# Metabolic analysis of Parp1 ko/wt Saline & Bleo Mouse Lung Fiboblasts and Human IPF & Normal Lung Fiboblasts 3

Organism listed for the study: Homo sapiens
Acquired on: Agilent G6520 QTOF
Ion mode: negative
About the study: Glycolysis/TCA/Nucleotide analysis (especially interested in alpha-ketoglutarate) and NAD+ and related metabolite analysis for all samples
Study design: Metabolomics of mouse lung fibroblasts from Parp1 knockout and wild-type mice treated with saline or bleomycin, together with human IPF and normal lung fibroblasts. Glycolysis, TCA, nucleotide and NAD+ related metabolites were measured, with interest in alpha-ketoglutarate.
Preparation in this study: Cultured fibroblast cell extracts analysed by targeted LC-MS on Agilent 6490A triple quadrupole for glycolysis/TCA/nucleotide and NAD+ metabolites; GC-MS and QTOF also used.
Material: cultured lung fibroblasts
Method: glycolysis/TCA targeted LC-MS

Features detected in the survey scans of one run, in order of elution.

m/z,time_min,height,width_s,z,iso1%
423.096,0.16,5.6e2,11,-,-
235.181,0.18,8.4e2,8,-,-
293.176,0.21,5.7e2,14,-,-
345.008,0.23,6.0e2,10,-,-
305.246,0.24,7.4e2,38,-,-
311.168,0.26,8.7e2,20,-,-
347.006,0.26,7.0e2,7,-,-
177.039,0.26,6.5e2,14,-,-
174.991,0.29,1.1e3,14,-,-
387.011,0.29,7.2e2,13,-,-
253.216,0.33,1.0e3,28,-,-
481.963,0.34,9.3e2,21,-,-
151.051,0.34,7.9e2,8,-,-
325.012,0.38,6.0e2,16,-,-
113.020,0.39,9.0e2,24,-,-
303.229,0.39,5.7e2,14,-,-
756.985,0.39,5.5e2,39,-,-
968.999,0.41,7.8e2,52,-,-
129.091,0.44,9.0e2,25,-,-
935.963,0.46,1.0e3,8,-,-
305.014,0.46,9.5e2,16,-,-
223.021,0.46,7.8e2,9,-,-
347.007,0.46,6.9e2,19,-,-
271.083,0.49,7.5e2,23,-,-
195.027,0.49,5.7e2,10,-,-
176.988,0.53,9.5e2,13,-,-
316.065,0.53,6.9e2,22,-,-
235.180,0.54,9.2e2,30,-,-
210.930,0.58,8.6e2,38,-,-
269.248,0.59,7.5e2,31,-,-
209.070,0.59,6.4e2,20,-,-
258.919,0.61,6.6e2,19,-,-
211.065,0.61,6.5e2,23,-,-
347.083,0.66,5.5e2,24,-,-
177.038,0.69,8.5e2,10,-,-
423.089,0.69,8.2e2,29,-,-
199.169,0.69,7.1e2,41,-,-
593.972,0.69,6.6e2,9,-,-
242.218,0.71,5.5e2,10,-,-
135.895,0.72,1.0e3,17,-,-
286.099,0.72,7.8e2,6,-,-
265.148,0.72,6.3e2,16,-,-
174.989,0.74,6.5e2,15,-,-
225.080,0.76,7.3e2,12,-,-
209.068,0.76,6.2e2,34,-,-
223.022,0.77,1.2e3,28,-,-
253.214,0.77,1.1e3,15,-,-
195.030,0.79,8.5e2,20,-,-
239.060,0.79,5.7e2,13,-,-
305.018,0.81,9.9e2,25,-,-
305.249,0.81,6.4e2,9,-,-
782.002,0.81,5.7e2,19,-,-
345.015,0.81,5.7e2,9,-,-
1036.061,0.82,6.0e2,19,-,-
176.992,0.86,1.2e3,6,-,-
242.174,0.86,8.4e2,20,-,-
1062.017,0.86,7.6e2,38,-,-
174.991,0.86,7.6e2,9,-,-
1006.978,0.86,7.6e2,63,-,-
883.000,0.86,6.2e2,40,-,-
1010.018,0.86,5.7e2,39,-,-
274.051,0.87,1.3e3,31,-,-
183.004,0.87,7.2e2,23,-,-
177.042,0.89,7.6e2,13,-,-
303.232,0.89,6.5e2,24,-,-
417.072,0.91,8.4e2,42,-,-
935.963,0.92,1.5e3,3,-,-
357.930,0.92,1.4e3,23,-,-
311.168,0.92,1.1e3,40,-,-
150.933,0.92,1.0e3,35,-,-
999.013,0.92,1.0e3,42,-,-
347.007,0.92,9.1e2,26,-,-
113.022,0.92,7.2e2,17,-,-
984.993,0.92,6.2e2,26,-,-
707.992,0.92,6.2e2,8,-,-
1015.983,0.92,6.0e2,31,-,-
1092.132,0.92,5.8e2,49,-,-
582.957,0.92,5.7e2,12,-,-
593.977,0.94,8.1e2,75,-,-
709.940,0.94,6.7e2,35,-,-
293.174,0.94,6.5e2,33,-,-
223.024,0.94,6.4e2,8,-,-
265.144,0.96,6.6e2,13,-,-
250.039,0.99,8.5e2,47,-,-
276.045,0.99,6.8e2,8,-,-
113.019,0.99,6.1e2,10,-,-
329.090,0.99,5.8e2,9,-,-
155.002,1.01,5.9e2,9,-,-
174.990,1.02,9.6e2,23,-,-
325.013,1.02,7.1e2,28,-,-
262.059,1.02,6.8e2,13,-,-
171.101,1.04,1.1e3,97,-,-
199.171,1.04,7.1e2,12,-,-
725.525,1.04,5.8e2,8,-,-
152.927,1.06,6.0e2,7,-,-
388.127,1.06,6.0e2,18,-,-
208.070,1.07,1.5e3,76,-,-
235.179,1.07,9.6e2,41,-,-
232.928,1.09,7.1e2,12,-,-
210.931,1.11,9.5e2,47,-,-
1062.019,1.11,6.7e2,11,-,-
165.039,1.11,5.6e2,6,-,-
262.063,1.12,6.8e2,14,-,-
258.917,1.12,5.9e2,7,-,-
347.090,1.12,5.6e2,24,-,-
92.927,1.21,5.8e2,50,-,-
303.231,1.21,5.8e2,10,-,-
199.167,1.22,6.9e2,23,-,-
286.101,1.22,6.7e2,26,-,-
329.094,1.24,6.0e2,26,-,-
250.040,1.26,6.1e2,8,-,-
176.987,1.27,1.2e3,29,-,-
345.088,1.27,1.1e3,48,-,-
311.166,1.27,8.6e2,8,-,-
113.021,1.27,6.9e2,11,-,-
183.004,1.29,1.2e3,39,-,-
935.966,1.29,8.3e2,9,-,-
151.053,1.29,6.8e2,11,-,-
709.946,1.29,5.9e2,13,-,-
417.074,1.30,7.7e2,9,-,-
271.083,1.30,7.6e2,46,-,-
225.078,1.30,7.0e2,25,-,-
298.998,1.32,9.5e2,8,-,-
262.058,1.32,9.1e2,18,-,-
176.990,1.34,9.7e2,30,-,-
183.008,1.34,6.5e2,10,-,-
150.932,1.35,8.8e2,20,-,-
269.247,1.35,8.4e2,22,-,-
347.086,1.35,5.8e2,8,-,-
152.932,1.39,8.5e2,48,-,-
209.066,1.39,7.8e2,13,-,-
276.049,1.39,7.6e2,20,-,-
423.089,1.39,6.7e2,35,-,-
253.216,1.40,1.3e3,37,-,-
357.930,1.40,8.8e2,34,-,-
250.036,1.40,7.5e2,10,-,-
469.941,1.40,6.8e2,9,-,-
952.020,1.40,6.3e2,10,-,-
345.007,1.40,6.1e2,9,-,-
316.061,1.42,7.6e2,28,-,-
286.102,1.45,8.7e2,13,-,-
347.089,1.45,5.6e2,10,-,-
1062.015,1.47,8.4e2,27,-,-
347.004,1.49,7.2e2,9,-,-
1036.064,1.49,6.3e2,27,-,-
340.992,1.50,6.2e2,11,-,-
121.031,1.52,1.1e3,8,-,-
994.027,1.54,7.7e2,50,-,-
277.047,1.54,5.6e2,12,-,-
1007.988,1.55,1.0e3,6,1,35
311.166,1.55,9.4e2,14,-,-
435.085,1.55,8.7e2,5,-,-
305.249,1.55,7.0e2,20,-,-
181.005,1.55,6.3e2,14,-,-
417.070,1.57,7.1e2,17,-,-
258.920,1.57,6.9e2,20,-,-
137.890,1.57,5.6e2,40,-,-
116.970,1.59,1.3e3,24,-,-
999.024,1.59,7.5e2,12,-,-
116.073,1.59,6.0e2,9,-,-
142.018,1.59,5.8e2,26,-,-
469.938,1.59,5.6e2,11,-,-
269.240,1.60,6.9e2,6,-,-
325.013,1.60,6.1e2,9,-,-
177.036,1.62,1.0e3,20,-,-
305.018,1.62,9.9e2,51,-,-
299.001,1.62,8.7e2,28,-,-
982.299,1.62,6.1e2,9,-,-
195.032,1.62,5.7e2,11,-,-
263.056,1.64,1.1e3,11,-,-
435.083,1.64,6.8e2,4,-,-
249.975,1.64,6.1e2,7,-,-
115.040,1.64,5.9e2,7,-,-
151.051,1.65,6.7e2,19,-,-
316.059,1.65,6.2e2,9,-,-
235.180,1.69,1.0e3,13,-,-
311.170,1.69,7.8e2,9,-,-
571.467,1.69,7.2e2,8,-,-
197.062,1.69,5.9e2,7,-,-
313.076,1.70,8.4e2,8,-,-
695.312,1.70,7.5e2,11,1,49
481.962,1.70,6.7e2,18,-,-
113.020,1.70,6.1e2,25,-,-
968.998,1.70,6.0e2,44,-,-
223.022,1.72,1.0e3,43,-,-
176.990,1.72,1.0e3,12,-,-
174.991,1.72,8.5e2,26,-,-
999.007,1.72,7.3e2,10,-,-
165.041,1.72,6.2e2,20,-,-
121.033,1.74,1.2e3,21,-,-
239.059,1.74,9.3e2,9,-,-
401.323,1.74,6.8e2,6,-,-
389.287,1.75,9.3e2,6,-,-
239.157,1.75,9.2e2,6,-,-
199.170,1.75,6.5e2,21,-,-
830.566,1.77,7.5e2,6,-,-
709.941,1.77,6.2e2,33,-,-
135.893,1.79,1.4e3,67,-,-
271.085,1.79,7.6e2,37,-,-
819.559,1.79,7.4e2,5,-,-
208.936,1.80,9.3e2,8,-,-
274.051,1.82,1.3e3,24,-,-
388.129,1.82,6.8e2,6,-,-
345.085,1.84,1.4e3,7,-,-
263.054,1.84,1.1e3,6,-,-
174.986,1.84,6.2e2,14,-,-
250.038,1.85,7.8e2,29,-,-
276.049,1.85,6.5e2,25,-,-
532.293,1.85,6.5e2,7,-,-
513.293,1.85,6.2e2,8,-,-
515.277,1.85,6.2e2,8,-,-
470.255,1.87,7.5e2,17,-,-
738.530,1.87,7.4e2,5,-,-
982.392,1.87,6.1e2,7,-,-
845.575,1.87,5.7e2,6,-,-
177.040,1.88,9.1e2,15,-,-
209.071,1.88,6.1e2,16,-,-
1008.000,1.88,6.1e2,16,-,-
487.287,1.90,7.7e2,17,-,-
530.298,1.92,1.4e3,45,1,41
800.537,1.92,6.2e2,30,-,-
602.339,1.92,6.0e2,11,-,-
556.318,1.93,1.2e3,35,-,-
391.254,1.93,8.0e2,7,-,-
555.345,1.93,6.7e2,25,-,-
423.139,1.95,1.6e3,42,1,36
814.542,1.95,1.4e3,30,-,-
838.563,1.95,1.4e3,22,-,-
465.316,1.95,1.1e3,4,-,-
451.170,1.95,8.5e2,25,-,-
344.173,1.97,9.6e2,13,-,-
803.562,1.97,8.3e2,15,-,-
537.505,1.97,8.1e2,19,-,-
752.531,1.97,7.8e2,13,-,-
581.358,1.97,6.0e2,24,-,-
351.223,1.97,5.9e2,9,-,-
827.580,1.98,1.2e3,33,-,-
594.507,1.98,1.1e3,22,-,-
404.192,1.98,1.1e3,4,-,-
758.575,1.98,9.1e2,19,-,-
982.296,1.98,8.8e2,8,-,-
851.597,1.98,6.9e2,29,-,-
253.089,1.98,6.3e2,7,-,-
393.272,1.98,6.3e2,12,-,-
764.530,2.00,1.1e3,10,-,-
739.531,2.00,1.1e3,17,-,-
475.359,2.00,1.0e3,31,-,-
385.164,2.00,7.9e2,5,-,-
540.354,2.00,6.8e2,23,-,-
528.284,2.00,6.2e2,17,-,-
558.463,2.00,6.0e2,27,-,-
255.156,2.00,5.9e2,7,-,-
777.578,2.00,5.8e2,14,-,-
475.224,2.00,5.8e2,9,-,-
386.815,2.00,5.7e2,19,-,-
441.276,2.00,5.7e2,10,-,-
723.516,2.00,5.7e2,9,-,-
770.535,2.00,5.5e2,31,-,-
422.143,2.02,1.3e3,30,-,-
158.125,2.02,1.2e3,29,-,-
759.574,2.02,9.5e2,17,-,-
435.275,2.02,9.5e2,6,-,-
451.316,2.02,7.7e2,12,-,-
405.195,2.02,7.0e2,8,-,-
551.519,2.02,6.6e2,22,-,-
855.598,2.02,6.5e2,15,-,-
367.212,2.03,1.4e3,19,-,-
281.247,2.03,1.3e3,105,-,-
675.516,2.03,1.3e3,8,-,-
679.528,2.03,1.1e3,10,-,-
465.320,2.03,1.1e3,15,-,-
683.585,2.03,1.0e3,24,-,-
654.542,2.03,8.9e2,6,-,-
544.446,2.03,8.3e2,14,-,-
651.514,2.03,7.1e2,15,1,63
765.545,2.03,7.0e2,10,-,-
832.590,2.03,6.6e2,14,-,-
368.210,2.03,6.6e2,7,-,-
595.509,2.03,6.2e2,11,-,-
568.488,2.03,6.2e2,11,-,-
557.317,2.03,6.1e2,5,-,-
661.497,2.03,6.0e2,5,-,-
578.325,2.03,5.6e2,27,-,-
656.568,2.05,1.1e3,16,-,-
776.569,2.05,1.1e3,29,-,-
685.556,2.05,1.0e3,14,-,-
687.542,2.05,1.0e3,7,1,55
625.506,2.05,8.5e2,13,-,-
571.466,2.05,8.3e2,14,-,-
803.571,2.05,7.9e2,9,-,-
711.550,2.05,7.8e2,14,-,-
797.547,2.05,7.6e2,32,-,-
815.539,2.05,7.2e2,24,-,-
677.515,2.05,7.0e2,8,-,-
199.128,2.05,6.5e2,4,-,-
705.604,2.05,6.3e2,12,-,-
725.532,2.05,6.3e2,28,-,-
582.511,2.05,6.0e2,15,-,-
802.557,2.07,1.6e3,38,-,-
575.483,2.07,1.5e3,19,1,33
680.580,2.07,1.4e3,18,-,-
846.606,2.07,1.3e3,17,1,43
701.530,2.07,1.3e3,10,-,-
850.593,2.07,1.2e3,29,-,-
805.595,2.07,1.1e3,22,-,-
698.559,2.07,1.1e3,11,-,-
864.575,2.07,9.5e2,26,-,-
727.543,2.07,8.0e2,18,-,-
390.293,2.07,7.0e2,6,-,-
725.520,2.07,6.8e2,13,-,-
550.518,2.08,1.5e3,20,-,-
205.158,2.08,1.5e3,27,-,-
845.588,2.08,1.4e3,18,-,-
463.306,2.08,1.3e3,22,-,-
778.569,2.08,1.1e3,24,1,54
449.345,2.08,1.1e3,25,-,-
788.541,2.08,9.1e2,35,-,-
738.532,2.08,8.9e2,21,-,-
416.293,2.08,7.1e2,6,-,-
600.508,2.08,5.8e2,15,-,-
463.301,2.10,1.5e3,15,-,-
869.606,2.10,1.3e3,21,1,57
303.231,2.10,1.2e3,30,-,-
653.532,2.10,1.2e3,9,-,-
824.577,2.10,9.9e2,7,-,-
701.541,2.10,8.6e2,8,-,-
462.290,2.10,7.6e2,17,-,-
713.561,2.10,6.0e2,9,-,-
567.380,2.10,5.8e2,20,-,-
417.318,2.12,1.4e3,15,-,-
253.087,2.12,9.9e2,12,-,-
1008.010,2.12,8.6e2,5,-,-
329.230,2.12,8.2e2,24,-,-
130.087,2.12,7.2e2,49,-,-
399.310,2.12,6.4e2,14,-,-
346.255,2.12,5.7e2,24,-,-
909.056,2.12,5.6e2,28,-,-
415.301,2.13,1.6e3,7,-,-
654.551,2.13,6.9e2,12,-,-
255.160,2.13,5.9e2,8,-,-
764.539,2.15,1.1e3,7,-,-
178.085,2.15,6.2e2,21,-,-
284.202,2.15,6.0e2,6,-,-
142.020,2.15,5.8e2,20,-,-
312.289,2.15,5.7e2,17,-,-
419.114,2.17,1.1e3,35,-,-
216.034,2.17,1.0e3,12,-,-
449.339,2.17,9.5e2,10,-,-
341.304,2.17,8.6e2,25,-,-
528.292,2.17,6.8e2,29,-,-
414.251,2.17,6.3e2,15,-,-
281.056,2.18,9.6e2,18,-,-
158.081,2.18,7.0e2,25,-,-
186.973,2.18,6.5e2,21,-,-
699.538,2.18,6.4e2,8,-,-
388.817,2.18,6.2e2,28,-,-
385.166,2.18,6.0e2,7,-,-
846.600,2.20,8.7e2,14,-,-
708.648,2.20,7.7e2,22,-,-
178.089,2.20,5.8e2,21,-,-
241.215,2.22,1.4e3,17,-,-
465.313,2.22,1.0e3,9,-,-
704.607,2.22,7.3e2,10,-,-
187.103,2.22,5.7e2,11,-,-
305.021,2.23,1.0e3,16,-,-
404.183,2.23,7.4e2,6,-,-
685.574,2.23,6.6e2,5,-,-
485.277,2.23,5.8e2,20,-,-
265.107,2.23,5.7e2,14,-,-
680.593,2.25,8.1e2,12,-,-
829.573,2.25,7.7e2,12,-,-
348.276,2.25,7.5e2,12,-,-
415.303,2.27,1.1e3,12,-,-
225.147,2.27,8.1e2,15,-,-
259.097,2.27,7.7e2,6,-,-
269.246,2.27,6.7e2,10,-,-
155.069,2.27,6.7e2,30,-,-
656.574,2.27,6.0e2,5,-,-
151.006,2.28,8.3e2,10,-,-
764.527,2.28,7.9e2,9,-,-
92.023,2.28,6.9e2,25,-,-
838.567,2.28,6.5e2,14,-,-
315.284,2.28,6.4e2,17,-,-
763.587,2.28,6.2e2,8,-,-
221.155,2.28,6.1e2,6,-,-
372.064,2.30,7.0e2,19,-,-
174.990,2.30,6.5e2,33,-,-
800.548,2.30,5.6e2,9,-,-
566.379,2.32,1.1e3,37,-,-
540.360,2.32,1.0e3,11,1,32
552.331,2.32,8.8e2,38,-,-
179.056,2.33,1.6e3,23,-,-
778.564,2.33,6.4e2,9,-,-
158.127,2.35,6.6e2,16,-,-
352.854,2.35,6.5e2,17,-,-
125.042,2.35,6.0e2,24,-,-
824.574,2.35,5.9e2,15,-,-
387.271,2.35,5.7e2,8,-,-
285.096,2.37,8.0e2,9,-,-
372.069,2.37,7.4e2,16,-,-
